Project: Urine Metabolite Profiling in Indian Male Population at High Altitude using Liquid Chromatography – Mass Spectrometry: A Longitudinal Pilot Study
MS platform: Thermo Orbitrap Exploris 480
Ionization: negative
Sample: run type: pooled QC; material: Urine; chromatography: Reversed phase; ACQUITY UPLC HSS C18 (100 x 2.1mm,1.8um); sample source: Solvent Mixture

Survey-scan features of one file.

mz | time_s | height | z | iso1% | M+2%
162.0224 | 436 | 5.2e6 | - | - | -
355.1749 | 436 | 4.9e6 | - | - | -
267.0898 | 436 | 3.8e6 | - | - | -
414.1938 | 436 | 3.3e6 | - | - | -
396.1834 | 436 | 3.3e6 | - | - | -
813.3520 | 436 | 2.1e6 | - | - | -
323.1489 | 436 | 2.1e6 | - | - | -
252.0375 | 436 | 1.9e6 | - | - | -
269.1020 | 437 | 1.2e7 | - | - | -
377.0685 | 437 | 9.4e6 | 1 | 21 | -
403.2321 | 437 | 6.7e6 | - | - | -
341.1591 | 437 | 5.9e6 | - | - | -
343.2112 | 437 | 5.9e6 | - | - | -
453.1749 | 437 | 5.2e6 | - | - | -
351.1434 | 437 | 5.0e6 | - | - | -
246.0739 | 437 | 4.7e6 | - | - | -
811.3355 | 437 | 3.8e6 | - | - | -
267.0428 | 437 | 3.1e6 | - | - | -
410.1262 | 437 | 3.0e6 | - | - | -
375.1646 | 437 | 2.2e6 | - | - | -
395.2059 | 437 | 2.0e6 | - | - | -
387.2009 | 438 | 1.2e7 | 1 | 18 | -
497.2373 | 438 | 1.0e7 | - | - | -
243.1228 | 438 | 9.8e6 | - | - | -
267.1228 | 438 | 9.3e6 | - | - | -
169.1227 | 438 | 7.0e6 | - | - | -
237.1123 | 438 | 6.8e6 | - | - | -
339.1435 | 438 | 6.4e6 | - | - | -
673.3056 | 438 | 5.5e6 | 1 | 33 | -
343.2222 | 438 | 5.0e6 | - | - | -
272.0952 | 438 | 4.9e6 | - | - | -
515.2842 | 438 | 4.7e6 | - | - | -
375.0739 | 438 | 3.9e6 | - | - | -
519.3154 | 438 | 2.7e6 | - | - | -
659.2900 | 438 | 2.6e6 | - | - | -
411.1832 | 438 | 2.6e6 | - | - | -
475.2530 | 438 | 2.3e6 | - | - | -
211.1331 | 438 | 2.3e6 | - | - | -
231.1229 | 438 | 2.1e6 | - | - | -
611.3412 | 438 | 1.9e6 | - | - | -
188.1002 | 438 | 1.8e6 | - | - | -
511.2528 | 439 | 1.3e7 | 1 | 25 | -
305.1594 | 439 | 1.3e7 | - | - | -
215.1280 | 439 | 1.1e7 | - | - | -
671.2897 | 439 | 9.7e6 | 1 | 36 | -
405.2114 | 439 | 8.8e6 | - | - | -
461.1834 | 439 | 8.2e6 | 1 | 23 | -
365.1228 | 439 | 7.9e6 | - | - | -
165.0914 | 439 | 7.4e6 | - | - | -
673.2689 | 439 | 6.4e6 | - | - | -
487.1591 | 439 | 5.9e6 | - | - | -
807.3780 | 439 | 5.0e6 | - | - | -
531.2792 | 439 | 4.5e6 | - | - | -
596.2726 | 439 | 4.3e6 | 1 | 30 | -
255.1228 | 439 | 4.2e6 | - | - | -
340.0846 | 439 | 3.3e6 | - | - | -
661.3054 | 439 | 2.7e6 | - | - | -
373.2581 | 439 | 2.7e6 | - | - | -
425.2164 | 439 | 2.5e6 | - | - | -
301.2009 | 439 | 2.3e6 | - | - | -
449.2374 | 439 | 2.3e6 | - | - | -
383.1693 | 439 | 2.2e6 | - | - | -
733.3627 | 439 | 2.1e6 | - | - | -
440.1989 | 439 | 1.8e6 | - | - | -
325.1645 | 440 | 1.1e7 | 1 | 18 | -
421.1487 | 440 | 9.8e6 | - | - | -
363.1647 | 440 | 9.3e6 | - | - | -
553.2271 | 440 | 6.2e6 | - | - | -
259.1540 | 440 | 6.1e6 | - | - | -
709.2683 | 440 | 4.5e6 | - | - | -
755.3106 | 440 | 3.7e6 | - | - | -
777.3518 | 440 | 2.7e6 | - | - | -
411.1279 | 440 | 1.9e6 | - | - | -
315.1802 | 441 | 1.6e7 | - | - | -
253.1072 | 441 | 1.2e7 | - | - | -
423.1643 | 441 | 9.5e6 | 1 | 27 | -
348.1471 | 441 | 8.8e6 | - | - | -
319.1750 | 441 | 7.9e6 | 1 | 19 | -
355.1383 | 441 | 7.1e6 | - | - | -
661.2692 | 441 | 6.2e6 | - | - | -
487.2167 | 441 | 4.5e6 | - | - | -
383.2060 | 441 | 3.8e6 | - | - | -
699.2853 | 441 | 2.7e6 | - | - | -
747.3779 | 441 | 2.4e6 | - | - | -
409.2216 | 441 | 2.2e6 | - | - | -
503.2843 | 441 | 1.7e6 | - | - | -
193.0346 | 442 | 1.5e7 | - | - | -
509.2735 | 442 | 1.5e7 | - | - | -
442.1886 | 442 | 1.3e7 | - | - | -
405.2477 | 442 | 1.3e7 | 1 | 18 | -
417.1751 | 442 | 1.0e7 | - | - | -
663.2851 | 442 | 9.1e6 | - | - | -
366.1002 | 442 | 6.9e6 | - | - | -
349.2006 | 442 | 6.4e6 | - | - | -
853.4198 | 442 | 5.6e6 | - | - | -
825.3523 | 442 | 4.7e6 | - | - | -
528.2617 | 442 | 4.3e6 | - | - | -
251.0914 | 442 | 4.3e6 | - | - | -
356.1159 | 442 | 3.0e6 | - | - | -
437.1799 | 442 | 2.5e6 | - | - | -
773.3576 | 442 | 2.4e6 | - | - | -
422.1262 | 442 | 2.3e6 | - | - | -
869.3777 | 442 | 2.3e6 | - | - | -
731.3467 | 442 | 2.1e6 | - | - | -
398.1990 | 442 | 1.8e6 | - | - | -
711.2849 | 443 | 1.2e7 | - | - | -
731.3107 | 443 | 1.1e7 | - | - | -
441.1385 | 443 | 9.7e6 | - | - | -
443.1908 | 443 | 9.5e6 | - | - | -
167.1071 | 443 | 8.7e6 | - | - | -
432.1939 | 443 | 6.6e6 | - | - | -
379.1149 | 443 | 6.5e6 | - | - | -
751.3157 | 443 | 5.7e6 | 1 | 54 | -
757.3266 | 443 | 5.0e6 | - | - | -
213.1488 | 443 | 4.1e6 | - | - | -
386.1708 | 443 | 4.0e6 | - | - | -
272.1280 | 443 | 3.6e6 | - | - | -
697.2688 | 443 | 3.4e6 | - | - | -
761.3570 | 443 | 3.0e6 | - | - | -
545.2586 | 443 | 2.4e6 | - | - | -
809.3938 | 443 | 2.3e6 | - | - | -
350.1628 | 444 | 1.5e7 | 1 | 18 | -
485.2374 | 444 | 7.8e6 | 1 | 33 | -
529.2637 | 444 | 7.7e6 | - | - | -
660.2673 | 444 | 6.8e6 | - | - | -
319.1210 | 444 | 6.2e6 | - | - | -
477.2322 | 444 | 5.5e6 | - | - | -
181.1227 | 444 | 5.2e6 | - | - | -
337.1645 | 444 | 3.7e6 | - | - | -
641.3515 | 444 | 3.4e6 | - | - | -
265.1434 | 444 | 2.8e6 | - | - | -
426.1575 | 444 | 2.7e6 | - | - | -
719.3471 | 444 | 2.2e6 | - | - | -
467.2632 | 445 | 1.4e7 | 1 | 28 | -
497.2738 | 445 | 1.3e7 | 1 | 22 | -
162.0224 | 445 | 1.1e7 | - | - | -
327.1802 | 445 | 1.0e7 | 1 | 21 | -
663.3576 | 445 | 9.8e6 | - | - | -
567.3154 | 445 | 9.1e6 | 1 | 44 | -
439.1956 | 445 | 6.0e6 | - | - | -
412.1783 | 445 | 5.1e6 | - | - | -
811.4094 | 445 | 4.7e6 | - | - | -
648.3033 | 445 | 3.9e6 | - | - | -
546.2899 | 445 | 3.8e6 | - | - | -
415.2320 | 445 | 3.8e6 | - | - | -
423.1467 | 445 | 3.6e6 | - | - | -
759.3781 | 445 | 3.2e6 | - | - | -
343.1209 | 445 | 2.9e6 | - | - | -
367.1508 | 445 | 2.7e6 | - | - | -
425.1436 | 445 | 2.0e6 | - | - | -
293.0479 | 445 | 1.8e6 | - | - | -
353.1227 | 446 | 9.9e6 | 1 | 23 | -
497.2010 | 446 | 5.0e6 | - | - | -
365.1590 | 446 | 4.1e6 | - | - | -
739.3521 | 446 | 3.8e6 | - | - | -
699.3212 | 446 | 3.7e6 | - | - | -
675.3572 | 446 | 3.3e6 | - | - | -
501.2687 | 446 | 2.6e6 | - | - | -
432.2302 | 446 | 2.1e6 | - | - | -
333.1543 | 447 | 1.5e7 | 1 | 23 | -
513.2687 | 447 | 8.5e6 | 1 | 34 | -
237.1123 | 447 | 6.2e6 | - | - | -
455.1907 | 447 | 5.6e6 | 1 | 28 | -
224.1284 | 447 | 4.8e6 | - | - | -
775.3157 | 447 | 3.2e6 | - | - | -
317.1958 | 447 | 2.4e6 | - | - | -
317.1594 | 448 | 1.3e7 | - | - | -
283.1176 | 448 | 1.1e7 | - | - | -
155.1072 | 448 | 7.3e6 | - | - | -
385.1489 | 448 | 6.5e6 | - | - | -
318.1369 | 448 | 4.8e6 | - | - | -
464.3000 | 448 | 3.7e6 | - | - | -
837.3878 | 448 | 2.8e6 | - | - | -
825.3885 | 448 | 2.3e6 | - | - | -
783.3416 | 448 | 2.1e6 | - | - | -
491.2479 | 448 | 1.7e6 | - | - | -
391.1958 | 449 | 1.3e7 | - | - | -
261.0428 | 449 | 1.1e7 | - | - | -
377.1803 | 449 | 1.1e7 | - | - | -
445.2328 | 449 | 9.3e6 | - | - | -
183.1020 | 449 | 9.1e6 | - | - | -
402.1940 | 449 | 7.8e6 | - | - | -
360.1835 | 449 | 7.3e6 | - | - | -
327.0896 | 449 | 4.5e6 | - | - | -
757.3626 | 449 | 4.4e6 | - | - | -
363.2010 | 449 | 3.3e6 | - | - | -
713.3005 | 449 | 2.9e6 | - | - | -
379.1513 | 449 | 2.6e6 | - | - | -
839.3672 | 449 | 2.1e6 | - | - | -
517.2634 | 449 | 2.1e6 | - | - | -
711.3206 | 449 | 1.7e6 | - | - | -
313.1104 | 450 | 1.2e7 | - | - | -
526.2460 | 450 | 9.8e6 | 1 | 48 | -
357.2633 | 450 | 9.7e6 | - | - | -
509.2372 | 450 | 9.5e6 | - | - | -
300.1805 | 450 | 9.5e6 | - | - | -
257.1748 | 450 | 9.0e6 | - | - | -
431.2268 | 450 | 8.3e6 | - | - | -
691.3160 | 450 | 8.1e6 | - | - | -
355.1748 | 450 | 7.8e6 | 1 | 21 | -
